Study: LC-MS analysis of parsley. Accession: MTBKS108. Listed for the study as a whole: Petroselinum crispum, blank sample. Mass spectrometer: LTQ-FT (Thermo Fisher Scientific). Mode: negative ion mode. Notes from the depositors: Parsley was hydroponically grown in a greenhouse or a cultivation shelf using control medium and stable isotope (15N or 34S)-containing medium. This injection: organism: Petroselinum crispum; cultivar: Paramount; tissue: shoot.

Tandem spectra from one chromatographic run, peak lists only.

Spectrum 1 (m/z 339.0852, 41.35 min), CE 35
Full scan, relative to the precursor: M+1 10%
{114.935, 5} {132.946, 13} {163.984, 4} {179.059, 8}
{223.042, 100} {277.119, 25} {295.026, 20}

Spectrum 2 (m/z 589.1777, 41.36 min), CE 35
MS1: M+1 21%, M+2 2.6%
{241.129, 6} {285.108, 4} {373.129, 20} {399.183, 27}
{417.179, 100} {527.203, 28} {529.183, 31} {545.169, 39}
{553.198, 4} {571.184, 43}

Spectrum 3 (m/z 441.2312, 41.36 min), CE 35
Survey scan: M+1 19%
{320.404, 10} {321.216, 100}

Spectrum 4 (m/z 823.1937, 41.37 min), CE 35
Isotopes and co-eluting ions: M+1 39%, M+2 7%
{337.254, 23} {367.073, 55} {410.997, 100} {523.512, 16}
{565.039, 18} {643.430, 20} {646.488, 32} {661.251, 24}
{687.227, 39} {700.552, 21} {733.305, 28} {737.208, 47}
{743.262, 22} {778.234, 51} {779.295, 62} {793.493, 15}
{804.393, 28} {805.196, 82}

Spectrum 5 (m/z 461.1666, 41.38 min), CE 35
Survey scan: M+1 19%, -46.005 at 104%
{149.019, 10} {160.948, 19} {191.000, 9} {233.070, 18}
{235.127, 17} {293.038, 57} {298.891, 12} {311.206, 5}
{329.132, 37} {367.168, 49} {373.244, 23} {387.936, 3}
{415.180, 100} {417.261, 5} {443.224, 7} {446.062, 6}

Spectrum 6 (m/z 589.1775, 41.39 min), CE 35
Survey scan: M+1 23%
{241.159, 6} {285.148, 4} {373.230, 22} {399.150, 29}
{417.161, 100} {527.273, 30} {529.247, 33} {545.294, 42}
{571.266, 43}

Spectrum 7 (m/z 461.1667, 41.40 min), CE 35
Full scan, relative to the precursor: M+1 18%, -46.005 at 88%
{149.046, 5} {161.067, 4} {233.084, 5} {293.176, 17}
{329.168, 12} {367.161, 17} {373.276, 6} {415.261, 100}
{443.039, 4}

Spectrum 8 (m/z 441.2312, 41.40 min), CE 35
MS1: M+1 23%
{320.459, 14} {321.209, 100}

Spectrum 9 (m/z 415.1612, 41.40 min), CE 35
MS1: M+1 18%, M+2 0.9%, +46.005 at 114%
{130.990, 7} {148.953, 41} {153.035, 9} {191.068, 16}
{211.090, 7} {220.850, 10} {250.802, 10} {293.219, 8}
{297.140, 4} {310.964, 5} {315.209, 10} {357.249, 4}
{371.224, 100} {397.013, 46}

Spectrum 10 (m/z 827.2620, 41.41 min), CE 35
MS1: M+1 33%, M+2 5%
{367.068, 14} {410.800, 13} {415.276, 12} {633.765, 13}
{637.483, 12} {647.192, 14} {650.560, 19} {651.286, 100}
{665.307, 36} {679.471, 16} {719.125, 14} {737.260, 31}
{741.189, 37} {747.732, 14} {765.154, 13} {782.414, 24}
{783.220, 53} {809.141, 60}

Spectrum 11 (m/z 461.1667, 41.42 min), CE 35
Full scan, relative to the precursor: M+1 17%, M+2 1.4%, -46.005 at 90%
{148.979, 10} {161.017, 12} {191.067, 6} {233.088, 16}
{235.140, 11} {293.121, 31} {299.049, 15} {311.058, 12}
{329.160, 40} {367.280, 32} {373.208, 20} {415.239, 100}
{417.347, 4} {443.309, 15}

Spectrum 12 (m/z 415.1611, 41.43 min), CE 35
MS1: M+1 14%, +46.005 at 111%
{130.967, 17} {143.029, 8} {148.866, 100} {151.982, 4}
{153.049, 3} {160.841, 9} {191.088, 37} {211.175, 16}
{220.891, 20} {250.898, 21} {293.029, 18} {297.124, 3}
{311.028, 16} {315.099, 4} {357.301, 4} {371.199, 72}
{396.277, 10} {397.140, 26}

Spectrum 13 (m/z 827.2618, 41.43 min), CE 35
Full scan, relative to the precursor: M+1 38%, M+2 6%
{415.114, 14} {503.259, 16} {647.429, 22} {650.310, 15}
{651.409, 100} {655.194, 10} {707.188, 14} {731.622, 13}
{737.387, 10} {741.273, 22} {747.398, 10} {765.003, 10}
{767.621, 28} {782.517, 23} {783.386, 68} {791.369, 10}
{795.346, 25} {809.359, 40}

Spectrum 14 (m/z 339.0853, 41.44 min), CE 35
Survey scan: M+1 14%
{114.978, 5} {132.976, 11} {179.110, 9} {223.047, 100}
{277.142, 22} {295.126, 20} {321.078, 5}

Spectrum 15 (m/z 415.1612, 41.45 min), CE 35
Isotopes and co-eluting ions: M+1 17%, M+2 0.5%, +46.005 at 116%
{130.940, 20} {142.932, 10} {148.935, 100} {153.110, 5}
{161.046, 6} {191.023, 29} {211.146, 12} {220.102, 4}
{220.995, 27} {250.990, 22} {293.205, 14} {310.898, 16}
{371.228, 42} {396.173, 9} {397.161, 18}

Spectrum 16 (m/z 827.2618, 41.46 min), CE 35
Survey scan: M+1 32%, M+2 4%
{319.201, 14} {415.314, 12} {647.281, 11} {650.380, 25}
{651.375, 100} {665.407, 23} {673.112, 15} {679.413, 17}
{737.284, 22} {740.411, 17} {741.271, 24} {746.558, 24}
{747.574, 12} {765.527, 17} {783.098, 57} {795.411, 21}
{808.198, 17} {809.379, 49}

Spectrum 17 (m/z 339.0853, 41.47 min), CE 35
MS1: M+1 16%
{114.984, 5} {132.957, 13} {164.142, 4} {179.007, 9}
{223.063, 100} {277.169, 22} {295.199, 22} {321.072, 4}

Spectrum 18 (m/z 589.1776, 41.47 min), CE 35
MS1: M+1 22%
{241.091, 6} {285.194, 4} {373.190, 21} {374.268, 4}
{399.223, 24} {400.251, 6} {417.186, 100} {418.226, 18}
{527.269, 24} {528.513, 10} {529.229, 23} {530.244, 10}
{545.175, 37} {546.270, 10} {571.208, 36} {572.223, 12}

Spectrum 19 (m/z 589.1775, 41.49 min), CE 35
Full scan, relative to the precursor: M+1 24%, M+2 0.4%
{241.126, 5} {285.123, 3} {373.219, 22} {399.181, 25}
{400.210, 4} {417.180, 100} {418.202, 17} {527.208, 25}
{528.407, 9} {529.291, 27} {530.260, 6} {545.228, 38}
{546.206, 8} {571.198, 36} {572.171, 10}

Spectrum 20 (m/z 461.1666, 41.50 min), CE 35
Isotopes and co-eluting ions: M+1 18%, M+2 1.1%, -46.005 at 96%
{149.036, 11} {161.023, 9} {161.981, 4} {191.161, 5}
{211.059, 6} {233.017, 4} {293.112, 7} {294.199, 7}
{299.004, 7} {300.086, 11} {329.247, 7} {330.251, 16}
{367.131, 10} {368.184, 13} {374.085, 24} {415.093, 5}
{416.169, 100} {444.166, 7}

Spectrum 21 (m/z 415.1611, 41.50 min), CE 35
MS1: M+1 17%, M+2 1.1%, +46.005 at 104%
{131.005, 20} {148.950, 100} {150.108, 19} {179.065, 8}
{191.094, 30} {191.922, 10} {220.886, 45} {241.155, 9}
{251.165, 25} {293.047, 17} {294.276, 14} {311.080, 7}
{316.202, 12} {371.122, 29} {372.183, 62} {395.394, 10}
{397.280, 65} {398.230, 48}

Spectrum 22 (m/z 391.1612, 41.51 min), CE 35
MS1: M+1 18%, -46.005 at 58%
{157.150, 13} {210.932, 20} {217.206, 8} {227.813, 8}
{273.118, 6} {303.300, 40} {305.061, 20} {329.227, 18}
{330.389, 27} {331.019, 25} {343.282, 16} {345.308, 37}
{347.313, 27} {362.943, 26} {373.383, 100} {375.423, 9}
{376.286, 27}

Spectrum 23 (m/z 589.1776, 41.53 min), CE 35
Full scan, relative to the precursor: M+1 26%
{241.155, 6} {285.154, 4} {373.257, 23} {374.274, 3}
{399.255, 25} {400.249, 4} {417.218, 100} {418.300, 14}
{527.303, 25} {528.459, 9} {529.265, 26} {530.289, 7}
{545.228, 40} {546.320, 8} {571.173, 38} {572.246, 9}

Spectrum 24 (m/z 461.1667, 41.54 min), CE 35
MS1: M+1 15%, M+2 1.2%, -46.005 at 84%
{148.926, 23} {150.004, 6} {190.956, 4} {192.001, 4}
{221.086, 7} {233.055, 5} {235.003, 7} {293.066, 17}
{294.055, 15} {299.081, 7} {300.163, 12} {311.167, 4}
{329.092, 11} {330.267, 9} {367.139, 22} {368.284, 9}
{374.182, 18} {416.131, 100}

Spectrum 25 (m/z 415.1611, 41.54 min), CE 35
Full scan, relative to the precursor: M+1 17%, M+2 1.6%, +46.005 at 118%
{142.842, 17} {149.042, 36} {149.941, 6} {153.119, 4}
{161.897, 4} {191.043, 16} {192.163, 4} {220.896, 10}
{251.258, 7} {252.031, 14} {312.212, 7} {355.246, 4}
{371.176, 20} {372.251, 48} {373.028, 4} {397.405, 100}
{398.331, 53} {401.204, 4}

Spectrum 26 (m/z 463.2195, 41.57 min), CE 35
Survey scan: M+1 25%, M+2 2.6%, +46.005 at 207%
{148.948, 100} {160.906, 22} {191.084, 44} {220.881, 28}
{251.039, 23} {283.142, 34} {293.166, 39} {294.206, 16}
{301.106, 21} {310.848, 16} {330.131, 12} {331.199, 49}
{368.224, 20} {374.073, 10} {375.198, 21} {416.154, 59}
{417.224, 32} {445.368, 14}

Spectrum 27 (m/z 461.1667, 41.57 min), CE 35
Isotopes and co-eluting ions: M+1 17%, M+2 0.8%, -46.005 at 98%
{148.994, 85} {162.176, 15} {191.963, 16} {235.157, 15}
{235.839, 19} {293.213, 64} {294.197, 30} {298.176, 22}
{298.985, 34} {300.203, 83} {311.171, 17} {330.364, 40}
{367.061, 47} {368.208, 100} {374.087, 72} {416.206, 60}
{444.189, 36} {447.254, 35}

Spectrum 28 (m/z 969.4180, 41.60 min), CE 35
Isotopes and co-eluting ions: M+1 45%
{315.240, 6} {503.121, 17} {516.025, 11} {557.481, 5}
{609.144, 17} {685.461, 17} {697.851, 7} {793.416, 100}
{801.121, 6} {837.506, 14} {878.889, 14} {879.606, 9}
{881.795, 11} {905.205, 7} {909.168, 9} {938.845, 17}
{950.878, 7} {951.494, 37}

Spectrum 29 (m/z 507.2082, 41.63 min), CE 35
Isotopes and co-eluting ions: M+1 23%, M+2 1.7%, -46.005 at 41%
{461.192, 100}

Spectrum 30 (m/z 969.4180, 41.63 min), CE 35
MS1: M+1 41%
{430.120, 5} {506.265, 7} {507.158, 9} {553.489, 5}
{609.214, 9} {775.926, 9} {783.500, 6} {793.195, 100}
{793.866, 7} {801.204, 17} {807.551, 8} {836.927, 6}
{839.222, 8} {907.020, 10} {921.308, 15} {949.382, 7}
{951.269, 57} {952.012, 8}

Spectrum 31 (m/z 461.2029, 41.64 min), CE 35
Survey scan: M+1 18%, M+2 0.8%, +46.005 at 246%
{148.985, 84} {149.991, 31} {161.032, 39} {191.002, 56}
{220.791, 34} {233.237, 20} {235.265, 23} {293.016, 39}
{294.189, 35} {299.106, 21} {312.208, 18} {329.321, 46}
{330.274, 51} {367.208, 25} {368.169, 100} {374.201, 51}
{416.182, 38} {418.323, 21}

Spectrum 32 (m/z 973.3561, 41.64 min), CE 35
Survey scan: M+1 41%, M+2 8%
{473.665, 27} {510.580, 19} {511.358, 19} {557.525, 24}
{559.452, 13} {711.209, 43} {721.292, 54} {749.297, 59}
{801.320, 27} {811.310, 28} {847.573, 24} {853.423, 54}
{873.725, 68} {893.139, 43} {929.545, 20} {937.501, 18}
{943.453, 34} {955.338, 100}

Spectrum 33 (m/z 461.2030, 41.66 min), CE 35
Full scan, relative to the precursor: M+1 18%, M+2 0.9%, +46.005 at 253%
{130.990, 4} {143.004, 6} {148.980, 79} {160.812, 9}
{191.020, 38} {220.743, 32} {233.106, 5} {234.959, 5}
{251.003, 13} {274.994, 6} {293.157, 36} {299.158, 6}
{310.990, 22} {329.237, 9} {367.154, 19} {373.144, 4}
{415.237, 100}

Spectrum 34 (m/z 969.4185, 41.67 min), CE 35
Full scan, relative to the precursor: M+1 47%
{506.225, 6} {507.116, 6} {577.408, 4} {636.547, 4}
{640.506, 3} {645.729, 4} {669.305, 5} {789.557, 7}
{793.379, 98} {801.373, 17} {803.268, 3} {807.459, 10}
{849.391, 9} {853.248, 6} {925.397, 12} {933.356, 9}
{948.629, 7} {951.392, 100}

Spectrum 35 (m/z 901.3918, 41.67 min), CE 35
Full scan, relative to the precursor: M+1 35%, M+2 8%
{439.177, 100} {453.453, 6} {485.322, 23} {499.680, 9}
{724.924, 6} {725.597, 17} {738.727, 7} {739.347, 11}
{770.358, 8} {811.814, 7} {813.413, 7} {815.356, 26}
{839.358, 18} {841.099, 10} {857.139, 41} {865.059, 7}
{882.590, 11} {883.740, 12}

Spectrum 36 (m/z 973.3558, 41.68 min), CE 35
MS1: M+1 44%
{609.342, 27} {697.354, 15} {749.208, 26} {773.076, 23}
{797.352, 33} {798.189, 27} {811.385, 48} {841.483, 22}
{849.625, 17} {887.242, 22} {929.477, 86} {941.283, 87}
{955.198, 100}

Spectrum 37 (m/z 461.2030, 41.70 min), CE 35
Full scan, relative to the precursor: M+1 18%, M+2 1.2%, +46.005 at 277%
{142.939, 10} {148.962, 83} {160.867, 15} {191.103, 38}
{220.893, 23} {233.107, 6} {235.067, 9} {251.141, 20}
{275.039, 6} {293.078, 49} {299.008, 4} {311.027, 27}
{329.169, 17} {367.203, 24} {373.031, 13} {415.100, 100}
{443.180, 3}

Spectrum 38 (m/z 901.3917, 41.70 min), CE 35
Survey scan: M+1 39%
{439.281, 100} {485.182, 7} {547.285, 12} {563.207, 8}
{601.183, 6} {721.359, 10} {725.530, 23} {733.865, 8}
{739.169, 8} {767.369, 11} {769.348, 6} {779.195, 17}
{811.124, 9} {815.291, 10} {841.421, 9} {857.277, 67}
{869.173, 6} {883.302, 45}

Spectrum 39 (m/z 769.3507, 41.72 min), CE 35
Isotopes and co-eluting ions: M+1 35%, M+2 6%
{299.082, 18} {307.186, 100} {439.343, 11} {592.921, 11}
{593.543, 16} {607.289, 12} {643.134, 10} {649.337, 14}
{661.284, 24} {679.328, 73} {680.993, 13} {691.213, 30}
{709.503, 17} {725.246, 74} {733.105, 25} {737.529, 10}
{746.664, 15} {751.192, 91}

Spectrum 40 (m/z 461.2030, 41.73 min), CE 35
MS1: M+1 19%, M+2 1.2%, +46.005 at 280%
{143.049, 9} {148.995, 100} {160.989, 23} {191.013, 52}
{221.044, 25} {233.019, 17} {235.120, 16} {250.223, 4}
{251.048, 20} {275.038, 4} {293.167, 55} {311.008, 27}
{329.200, 39} {367.172, 52} {373.161, 7} {415.217, 39}
{417.265, 9} {443.372, 11}

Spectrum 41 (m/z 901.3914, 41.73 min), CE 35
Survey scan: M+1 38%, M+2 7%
{439.240, 100} {461.228, 14} {485.435, 6} {531.421, 6}
{571.035, 9} {607.137, 6} {683.724, 5} {721.323, 9}
{725.356, 31} {737.233, 6} {739.471, 8} {812.273, 5}
{815.308, 13} {839.280, 13} {841.276, 7} {857.238, 41}
{882.698, 23} {883.514, 6}

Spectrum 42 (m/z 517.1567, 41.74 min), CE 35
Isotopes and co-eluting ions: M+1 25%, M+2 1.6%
{163.991, 48} {175.095, 3} {179.123, 100} {337.215, 13}
{341.131, 11} {353.084, 4} {354.158, 6} {355.204, 5}
{399.167, 5} {417.113, 8} {459.202, 13} {471.173, 7}
{473.159, 4} {499.236, 11}

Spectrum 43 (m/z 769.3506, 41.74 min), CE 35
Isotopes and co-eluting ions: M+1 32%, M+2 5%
{299.036, 12} {307.247, 100} {341.058, 10} {439.248, 31}
{461.320, 16} {593.403, 26} {607.133, 10} {623.474, 16}
{647.588, 9} {661.199, 11} {679.231, 68} {681.484, 25}
{689.245, 20} {691.423, 25} {697.157, 15} {709.237, 24}
{725.419, 67} {751.188, 92}

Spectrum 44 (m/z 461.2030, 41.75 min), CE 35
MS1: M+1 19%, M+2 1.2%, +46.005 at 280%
{148.943, 49} {161.063, 24} {191.132, 66} {236.178, 40}
{293.252, 37} {294.181, 73} {329.400, 47} {330.285, 91}
{342.248, 25} {354.175, 22} {367.284, 100} {368.190, 79}
{395.725, 15} {416.326, 56} {417.242, 56} {418.296, 63}
{419.391, 22} {444.257, 78}

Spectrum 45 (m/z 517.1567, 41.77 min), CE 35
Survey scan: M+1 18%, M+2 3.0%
{164.034, 45} {179.082, 100} {319.113, 3} {337.205, 15}
{341.070, 7} {353.160, 6} {354.152, 9} {355.168, 6}
{399.201, 13} {417.216, 9} {459.144, 15} {471.294, 9}
{473.203, 9} {499.117, 19}

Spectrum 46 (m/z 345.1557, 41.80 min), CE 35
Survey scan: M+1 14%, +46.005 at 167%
{100.952, 5} {112.972, 4} {142.900, 4} {147.046, 3}
{158.961, 6} {160.947, 55} {183.087, 100}

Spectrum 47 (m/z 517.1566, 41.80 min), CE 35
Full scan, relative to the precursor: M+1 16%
{164.094, 43} {179.046, 100} {337.091, 14} {341.191, 10}
{353.326, 8} {354.196, 15} {355.115, 6} {399.208, 32}
{417.246, 18} {459.177, 27} {471.307, 3} {473.263, 27}
{499.149, 35}

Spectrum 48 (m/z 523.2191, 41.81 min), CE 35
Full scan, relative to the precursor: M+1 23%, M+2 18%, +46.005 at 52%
{361.293, 100}

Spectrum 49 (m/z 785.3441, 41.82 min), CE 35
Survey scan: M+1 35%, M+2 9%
{359.124, 4} {439.443, 6} {447.242, 11} {565.232, 7}
{605.366, 5} {609.202, 22} {611.350, 4} {623.360, 9}
{643.284, 10} {663.260, 17} {677.168, 6} {695.284, 9}
{699.374, 14} {723.269, 4} {725.021, 4} {737.264, 7}
{741.385, 100} {767.188, 28}

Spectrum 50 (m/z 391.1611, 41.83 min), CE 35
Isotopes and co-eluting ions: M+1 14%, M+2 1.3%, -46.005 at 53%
{345.148, 100} {373.281, 4}

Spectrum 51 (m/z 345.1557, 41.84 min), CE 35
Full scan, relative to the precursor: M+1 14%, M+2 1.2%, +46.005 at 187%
{100.971, 4} {112.993, 7} {143.017, 4} {158.899, 5}
{161.023, 62} {182.994, 100}

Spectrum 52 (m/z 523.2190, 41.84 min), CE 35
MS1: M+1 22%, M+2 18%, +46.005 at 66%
{361.237, 100}

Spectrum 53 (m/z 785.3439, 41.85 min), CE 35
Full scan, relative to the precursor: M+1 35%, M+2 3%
{393.208, 3} {605.291, 3} {609.166, 26} {622.923, 9}
{665.234, 4} {677.319, 10} {680.295, 4} {695.196, 12}
{696.780, 3} {699.440, 5} {725.190, 12} {741.298, 100}
{749.446, 3} {755.537, 4} {767.218, 26}

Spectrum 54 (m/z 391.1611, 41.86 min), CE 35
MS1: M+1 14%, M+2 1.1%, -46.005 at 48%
{345.221, 100} {373.314, 10}

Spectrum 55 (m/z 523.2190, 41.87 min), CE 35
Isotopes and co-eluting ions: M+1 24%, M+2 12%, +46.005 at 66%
{361.247, 100}

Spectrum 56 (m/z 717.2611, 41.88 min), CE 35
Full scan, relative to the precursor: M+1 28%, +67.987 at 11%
{378.400, 13} {417.402, 20} {449.444, 17} {473.397, 10}
{511.413, 10} {522.592, 19} {532.754, 14} {537.134, 12}
{540.414, 34} {551.234, 9} {555.144, 29} {564.922, 14}
{657.174, 18} {672.743, 21} {673.529, 54} {687.106, 17}
{698.424, 100} {699.354, 44}

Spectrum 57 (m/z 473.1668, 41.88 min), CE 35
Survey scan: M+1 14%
{175.087, 3} {268.048, 35} {269.194, 100} {297.138, 4}
{311.118, 8} {399.182, 3} {413.158, 10} {455.243, 12}

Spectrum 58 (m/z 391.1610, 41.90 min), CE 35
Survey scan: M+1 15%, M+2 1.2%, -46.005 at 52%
{345.249, 100} {373.307, 6}

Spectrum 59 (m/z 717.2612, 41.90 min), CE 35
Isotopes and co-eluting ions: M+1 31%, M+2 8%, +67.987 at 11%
{371.232, 6} {377.228, 9} {378.447, 11} {417.081, 23}
{492.280, 6} {537.273, 7} {539.542, 15} {540.474, 20}
{631.224, 15} {656.230, 8} {667.194, 7} {669.258, 17}
{673.218, 43} {681.493, 6} {684.998, 8} {694.748, 10}
{698.472, 100} {699.453, 32}

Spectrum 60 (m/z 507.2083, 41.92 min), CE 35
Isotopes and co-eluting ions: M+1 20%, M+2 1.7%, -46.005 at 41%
{329.318, 19} {332.251, 3} {347.268, 64} {447.135, 5}
{449.329, 6} {461.166, 7} {462.334, 16} {463.270, 100}
{465.193, 19} {479.275, 4} {490.894, 29} {491.497, 42}

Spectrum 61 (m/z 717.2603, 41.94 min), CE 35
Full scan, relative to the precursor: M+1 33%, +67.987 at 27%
{377.210, 21} {378.413, 16} {417.222, 20} {449.134, 18}
{463.143, 20} {529.373, 14} {540.448, 35} {541.627, 17}
{553.282, 21} {555.329, 29} {579.394, 16} {669.371, 40}
{672.206, 44} {673.386, 23} {685.589, 14} {697.536, 13}
{698.487, 78} {699.379, 100}

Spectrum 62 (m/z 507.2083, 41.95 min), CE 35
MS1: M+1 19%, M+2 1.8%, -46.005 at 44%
{283.164, 5} {299.254, 3} {329.362, 18} {333.238, 6}
{347.229, 67} {405.350, 3} {421.335, 4} {447.091, 7}
{449.345, 5} {461.066, 15} {463.273, 100} {465.227, 27}
{479.307, 5} {490.704, 10} {491.385, 59}

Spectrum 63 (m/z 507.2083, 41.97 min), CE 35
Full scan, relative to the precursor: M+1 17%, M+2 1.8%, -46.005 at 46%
{327.224, 4} {429.262, 5} {461.282, 100} {489.293, 12}

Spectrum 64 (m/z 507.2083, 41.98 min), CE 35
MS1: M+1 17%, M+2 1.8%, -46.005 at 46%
{329.299, 11} {347.213, 46} {447.184, 5} {449.297, 4}
{461.222, 7} {463.251, 100} {465.198, 10} {490.711, 8}
{491.338, 36}

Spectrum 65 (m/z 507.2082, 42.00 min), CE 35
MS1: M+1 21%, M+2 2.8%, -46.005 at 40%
{194.831, 5} {345.148, 5} {461.131, 100} {489.436, 14}

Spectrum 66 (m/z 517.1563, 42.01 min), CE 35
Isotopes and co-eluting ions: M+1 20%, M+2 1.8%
{399.167, 68} {400.173, 62} {417.213, 21} {418.174, 23}
{459.162, 10} {460.165, 13} {473.248, 84} {474.175, 100}
{499.247, 53} {500.246, 71}

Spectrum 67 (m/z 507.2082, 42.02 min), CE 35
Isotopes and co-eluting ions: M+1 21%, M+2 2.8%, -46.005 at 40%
{347.275, 4} {462.149, 100} {489.317, 5} {490.302, 5}

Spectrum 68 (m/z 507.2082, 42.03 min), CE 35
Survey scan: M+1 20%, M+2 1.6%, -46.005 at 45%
{461.171, 100}

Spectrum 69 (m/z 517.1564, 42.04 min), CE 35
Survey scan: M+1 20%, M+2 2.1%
{399.182, 74} {400.156, 50} {417.198, 27} {418.300, 18}
{459.243, 12} {460.172, 9} {473.204, 100} {474.188, 81}
{499.180, 62} {500.197, 58}

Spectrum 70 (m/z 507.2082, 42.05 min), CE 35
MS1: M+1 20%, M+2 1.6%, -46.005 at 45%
{346.408, 4} {347.294, 12} {448.275, 4} {461.662, 16}
{462.313, 100} {490.128, 4}

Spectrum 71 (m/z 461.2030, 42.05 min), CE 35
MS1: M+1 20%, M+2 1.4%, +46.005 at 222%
{143.037, 14} {148.969, 100} {160.933, 29} {178.999, 15}
{191.062, 46} {220.892, 17} {233.162, 28} {250.934, 15}
{283.202, 43} {293.098, 78} {294.181, 34} {301.056, 19}
{311.055, 9} {330.349, 17} {331.335, 90} {368.303, 16}
{417.310, 15} {419.167, 14}

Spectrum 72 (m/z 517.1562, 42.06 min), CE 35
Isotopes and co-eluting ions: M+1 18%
{399.147, 26} {400.219, 62} {417.248, 10} {418.289, 22}
{459.171, 4} {460.236, 11} {473.379, 29} {474.201, 100}
{499.421, 13} {500.209, 73}

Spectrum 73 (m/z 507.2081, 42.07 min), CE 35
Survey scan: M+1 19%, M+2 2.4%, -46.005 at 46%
{347.184, 4} {461.738, 41} {462.341, 100} {489.454, 4}
{490.376, 6}

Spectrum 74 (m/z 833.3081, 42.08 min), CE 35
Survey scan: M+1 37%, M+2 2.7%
{249.175, 8} {371.178, 100} {657.470, 20} {670.812, 5}
{673.464, 3} {710.236, 4} {711.221, 14} {742.440, 9}
{743.478, 6} {771.107, 7} {789.165, 14} {814.644, 5}
{815.373, 24}
